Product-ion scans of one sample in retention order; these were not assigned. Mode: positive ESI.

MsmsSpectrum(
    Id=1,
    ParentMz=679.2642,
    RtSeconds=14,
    mz=[337.0527, 337.1067, 338.1150, 354.8127, 365.0520, 365.1380, 366.1386, 366.1712, 455.9867, 462.0018, 492.8138, 534.7787, 540.4642, 565.0148, 569.7595, 583.3260, 622.0162, 641.3974],
    int=[91, 854, 123, 55, 61, 999, 453, 74, 74, 74, 78, 65, 103, 68, 52, 84, 55, 84]
)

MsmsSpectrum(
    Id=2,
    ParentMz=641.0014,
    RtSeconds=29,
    mz=[335.9945, 337.1059, 360.0375, 444.9736, 456.8430, 476.9037, 495.0879, 508.9340, 536.8674, 540.0018, 562.9792, 577.8294, 582.0137, 598.0208, 603.0305, 617.9507, 631.0019, 640.9947],
    int=[859, 790, 581, 418, 441, 511, 418, 418, 511, 999, 651, 558, 488, 418, 441, 441, 534, 743]
)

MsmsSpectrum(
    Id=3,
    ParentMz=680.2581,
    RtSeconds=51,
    mz=[337.1072, 338.1065, 365.1336, 366.1399, 367.1422, 467.0081, 486.0022, 630.7044],
    int=[302, 39, 999, 208, 102, 30, 33, 36]
)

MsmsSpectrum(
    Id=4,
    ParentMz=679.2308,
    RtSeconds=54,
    mz=[337.1037, 338.0897, 338.1079, 339.0950, 365.1352, 365.1754, 366.1332, 370.2726, 386.8953, 391.0974, 459.4131, 515.1502, 556.8770, 563.3953, 615.9105, 622.0348, 622.0721, 623.4214],
    int=[238, 111, 108, 54, 999, 170, 181, 51, 62, 51, 65, 49, 78, 57, 51, 119, 81, 57]
)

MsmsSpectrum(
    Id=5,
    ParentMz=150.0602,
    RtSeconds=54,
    mz=[95.0460, 105.0295, 106.0851, 131.9973, 138.9276, 150.0603],
    int=[238, 825, 262, 166, 127, 999]
)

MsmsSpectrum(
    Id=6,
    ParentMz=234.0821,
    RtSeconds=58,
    mz=[162.0515, 197.9956, 234.0797],
    int=[400, 483, 999]
)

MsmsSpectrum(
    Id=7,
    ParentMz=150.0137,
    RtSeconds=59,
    mz=[105.0320, 113.9638, 131.9897, 150.0160],
    int=[999, 395, 362, 494]
)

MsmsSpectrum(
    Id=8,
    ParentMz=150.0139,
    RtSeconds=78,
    mz=[87.9928, 105.0306, 122.0170, 132.0005, 150.0124],
    int=[151, 999, 141, 257, 293]
)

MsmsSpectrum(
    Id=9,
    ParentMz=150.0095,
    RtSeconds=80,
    mz=[105.0315, 128.9828, 146.0265],
    int=[999, 299, 402]
)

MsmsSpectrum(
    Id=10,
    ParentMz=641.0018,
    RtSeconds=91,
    mz=[133.8577, 149.0574, 252.9663, 337.1058, 365.1410, 383.9602, 390.9649, 411.7585, 421.3992, 478.4066, 539.2176, 562.7778, 564.7110, 577.9012, 582.0322, 597.0184],
    int=[999, 342, 479, 931, 219, 233, 315, 260, 506, 287, 342, 315, 246, 246, 424, 260]
)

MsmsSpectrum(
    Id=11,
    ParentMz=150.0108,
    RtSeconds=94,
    mz=[105.0313, 132.0026],
    int=[999, 706]
)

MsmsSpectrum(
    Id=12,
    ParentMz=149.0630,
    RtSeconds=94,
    mz=[105.0312, 106.0188, 130.0078],
    int=[999, 123, 223]
)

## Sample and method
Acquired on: maXis
Study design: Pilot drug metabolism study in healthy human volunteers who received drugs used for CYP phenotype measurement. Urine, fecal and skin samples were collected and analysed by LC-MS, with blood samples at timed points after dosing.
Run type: blank
Study: DrugMetabolism
Keywords: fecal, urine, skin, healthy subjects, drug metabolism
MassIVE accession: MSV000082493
